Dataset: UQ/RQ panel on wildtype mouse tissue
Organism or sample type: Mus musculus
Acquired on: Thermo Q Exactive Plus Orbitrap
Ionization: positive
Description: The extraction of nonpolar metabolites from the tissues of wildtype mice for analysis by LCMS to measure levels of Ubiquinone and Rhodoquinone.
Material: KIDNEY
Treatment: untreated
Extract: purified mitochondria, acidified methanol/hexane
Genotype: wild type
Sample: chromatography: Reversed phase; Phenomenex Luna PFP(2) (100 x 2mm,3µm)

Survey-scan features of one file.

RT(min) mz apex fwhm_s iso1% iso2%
11.16 862.628 3.6e4 1 - -
11.17 797.603 5.5e4 2 - -
11.17 770.581 1.2e5 3 - -
11.17 830.553 1.0e5 5 - -
11.17 799.670 6.1e4 2 - -
11.17 758.466 4.1e4 3 - -
11.17 839.552 8.7e4 25 - -
11.18 770.591 1.1e5 3 - -
11.18 826.494 4.4e4 2 - -
11.19 858.518 9.4e4 3 - -
11.19 856.606 5.4e4 4 - -
11.19 831.553 4.6e4 7 - -
11.19 848.455 4.1e4 1 - -
11.19 771.598 3.7e4 1 - -
11.20 771.613 4.6e4 7 - -
11.20 852.555 5.3e4 2 - -
11.20 927.534 4.5e4 22 - -
11.20 942.482 5.2e4 10 - -
11.20 873.702 4.1e4 3 - -
11.21 863.569 5.2e4 6 - -
11.21 816.697 3.6e4 3 - -
11.22 772.533 1.5e5 1 - -
11.22 856.578 4.8e4 1 - -
11.22 771.605 3.9e4 1 - -
11.22 882.486 7.3e4 3 - -
11.22 859.524 1.1e5 3 - -
11.23 738.513 5.9e4 1 - -
11.23 826.495 3.9e4 1 - -
11.23 614.528 3.9e4 1 - -
11.23 797.599 5.0e4 2 - -
11.24 798.532 5.3e4 5 - -
11.24 874.473 4.8e4 1 - -
11.24 830.549 9.6e4 4 - -
11.24 965.485 5.6e4 7 67 -
11.24 848.476 4.0e4 8 - -
11.24 848.613 3.5e4 4 - -
11.24 824.468 4.7e4 5 - -
11.24 706.556 4.1e4 2 - -
11.25 722.491 3.7e4 1 - -
11.25 908.500 3.9e4 1 - -
11.25 847.487 4.1e4 5 - -
11.26 855.572 4.5e4 5 - -
11.26 852.566 4.9e4 1 - -
11.27 858.517 1.0e5 4 - -
11.27 894.497 4.2e4 1 - -
11.28 863.568 4.5e4 3 - -
11.28 849.479 4.4e4 6 - -
11.28 855.575 4.3e4 1 - -
11.28 797.610 6.0e4 3 - -
11.28 868.469 4.7e4 6 - -
11.28 858.490 7.7e4 1 - -
11.29 884.542 6.6e4 2 - -
11.29 874.475 4.3e4 3 - -
11.29 935.548 3.5e4 3 - -
11.29 832.247 4.9e4 6 - -
11.29 863.559 4.8e4 3 - -
11.30 877.538 7.7e4 1 - -
11.30 926.546 4.5e4 1 - -
11.30 844.515 3.6e4 1 - -
11.30 799.673 6.5e4 5 - -
11.30 858.489 7.5e4 2 - -
11.30 797.599 5.4e4 4 - -
11.31 856.602 6.1e4 2 - -
11.32 884.528 7.4e4 11 - -
11.32 868.468 4.5e4 3 - -
11.32 848.455 6.0e4 6 - -
11.32 771.617 4.5e4 1 - -
11.32 881.532 4.7e4 3 - -
11.32 914.588 3.6e4 6 - -
11.32 849.477 4.9e4 1 - -
11.33 799.679 5.6e4 2 - -
11.33 706.544 3.9e4 2 - -
11.33 798.528 5.9e4 5 - -
11.33 730.563 5.8e4 11 - -
11.34 894.505 3.6e4 4 - -
11.34 882.483 8.2e4 7 - -
11.34 722.490 4.5e4 4 - -
11.34 871.564 3.8e4 5 - -
11.34 830.527 1.3e5 7 - -
11.34 874.498 3.7e4 3 - -
11.35 931.613 4.0e4 2 - -
11.36 799.681 5.3e4 1 - -
11.36 871.572 3.8e4 1 - -
11.36 779.559 6.4e4 7 - -
11.36 797.593 5.7e4 2 - -
11.37 858.516 7.8e4 1 - -
11.37 882.489 9.0e4 1 - -
11.37 931.594 4.6e4 1 - -
11.37 706.569 4.1e4 1 - -
11.37 772.513 1.3e5 1 - -
11.37 880.601 9.9e4 26 - -
11.37 832.246 4.7e4 7 - -
11.37 800.544 4.1e4 1 - -
11.37 914.590 3.7e4 2 - -
11.38 799.673 6.6e4 1 - -
11.38 771.601 5.7e4 4 - -
11.38 935.547 3.7e4 5 58 -
11.38 862.515 5.2e4 4 - -
11.38 718.536 5.9e4 3 - -
11.38 863.561 4.5e4 1 - -
11.39 798.542 4.8e4 2 - -
11.39 772.534 1.2e5 2 - -
11.39 858.486 8.7e4 3 - -
11.39 868.470 5.6e4 2 - -
11.39 706.557 3.8e4 2 - -
11.40 831.526 8.1e4 8 - -
11.40 848.613 4.0e4 9 - -
11.40 718.552 4.8e4 1 - -
11.41 944.497 4.0e4 15 - -
11.41 894.489 4.7e4 3 - -
11.41 826.559 3.6e4 1 - -
11.41 764.636 6.0e4 1 - -
11.42 931.615 4.2e4 3 - -
11.42 706.563 3.6e4 2 - -
11.42 844.508 3.6e4 4 - -
11.42 830.522 1.4e5 2 - -
11.42 771.605 4.9e4 1 - -
11.43 845.560 4.3e4 3 - -
11.43 931.583 4.3e4 3 - -
11.43 798.526 4.6e4 3 - -
11.43 868.486 4.4e4 3 - -
11.44 882.498 1.0e5 2 - -
11.44 841.574 3.6e4 10 - -
11.44 858.517 7.9e4 2 - -
11.45 858.486 7.0e4 1 - -
11.45 914.453 3.7e4 3 - -
11.45 853.545 3.6e4 3 - -
11.45 881.529 6.9e4 1 - -
11.45 943.496 4.4e4 1 - -
11.45 891.479 3.6e4 2 - -
11.45 793.316 5.7e4 4 - -
11.45 831.523 8.7e4 3 - -
11.45 874.501 3.9e4 3 - -
11.46 830.523 1.5e5 1 - -
11.46 880.553 1.0e5 1 - -
11.46 931.607 5.1e4 2 - -
11.46 852.537 8.1e4 3 - -
11.47 867.456 5.2e4 2 - -
11.48 894.496 4.9e4 3 - -
11.48 845.553 4.3e4 1 - -
11.48 863.545 5.4e4 6 - -
11.48 957.531 4.3e4 6 - -
